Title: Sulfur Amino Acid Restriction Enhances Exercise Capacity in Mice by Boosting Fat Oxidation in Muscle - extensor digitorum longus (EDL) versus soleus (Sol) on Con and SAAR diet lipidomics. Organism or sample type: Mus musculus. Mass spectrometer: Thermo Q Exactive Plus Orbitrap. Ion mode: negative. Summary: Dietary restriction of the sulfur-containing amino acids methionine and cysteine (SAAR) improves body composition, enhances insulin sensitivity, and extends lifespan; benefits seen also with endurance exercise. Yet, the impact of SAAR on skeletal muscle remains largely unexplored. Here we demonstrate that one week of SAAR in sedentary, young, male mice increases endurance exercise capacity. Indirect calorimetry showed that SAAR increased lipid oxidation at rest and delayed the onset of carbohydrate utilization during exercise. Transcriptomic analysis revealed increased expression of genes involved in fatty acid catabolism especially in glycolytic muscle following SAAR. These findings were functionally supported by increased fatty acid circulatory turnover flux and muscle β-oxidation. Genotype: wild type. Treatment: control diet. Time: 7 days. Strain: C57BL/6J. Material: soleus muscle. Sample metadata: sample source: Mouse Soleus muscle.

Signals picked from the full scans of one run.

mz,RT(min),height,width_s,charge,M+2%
491.215,5.76,2.0e5,32,-,-
387.167,5.76,1.3e5,31,-,-
377.183,5.76,1.1e5,28,-,-
585.234,5.76,9.9e4,13,-,-
505.266,5.78,8.3e5,38,1,-
471.201,5.78,7.1e5,28,-,-
256.822,5.78,3.0e5,49,-,-
725.361,5.80,3.1e5,66,-,-
505.230,5.80,2.7e5,66,-,-
451.256,5.80,2.4e5,32,-,-
449.241,5.80,2.0e5,42,-,-
436.228,5.80,1.9e5,32,-,-
584.301,5.80,1.4e5,24,-,-
535.241,5.83,3.0e5,48,-,-
377.219,5.83,2.7e5,25,-,-
303.182,5.83,2.2e5,24,-,-
475.219,5.83,2.1e5,66,-,-
523.233,5.83,2.1e5,35,-,-
431.194,5.83,1.5e5,39,-,-
375.203,5.83,1.3e5,41,-,-
422.176,5.83,1.2e5,17,-,-
651.324,5.85,5.5e5,64,-,-
389.219,5.85,1.5e5,34,-,-
361.224,5.85,1.5e5,34,-,-
397.128,5.87,2.3e5,20,-,-
477.199,5.87,2.2e5,30,-,-
421.173,5.90,6.3e5,21,-,-
345.192,5.90,1.1e5,34,-,-
609.277,5.92,1.2e5,38,-,-
553.244,5.92,1.1e5,8,-,-
417.214,5.94,4.5e5,48,-,-
524.234,5.94,1.3e5,25,-,-
349.130,5.97,1.0e5,8,-,-
445.209,5.99,3.1e5,41,-,-
389.182,6.02,2.2e5,52,-,-
479.240,6.02,1.3e5,11,-,-
509.297,6.02,1.0e5,20,-,-
200.806,6.02,9.9e4,34,-,-
395.208,6.02,9.9e4,15,-,-
435.203,6.04,9.1e5,39,1,-
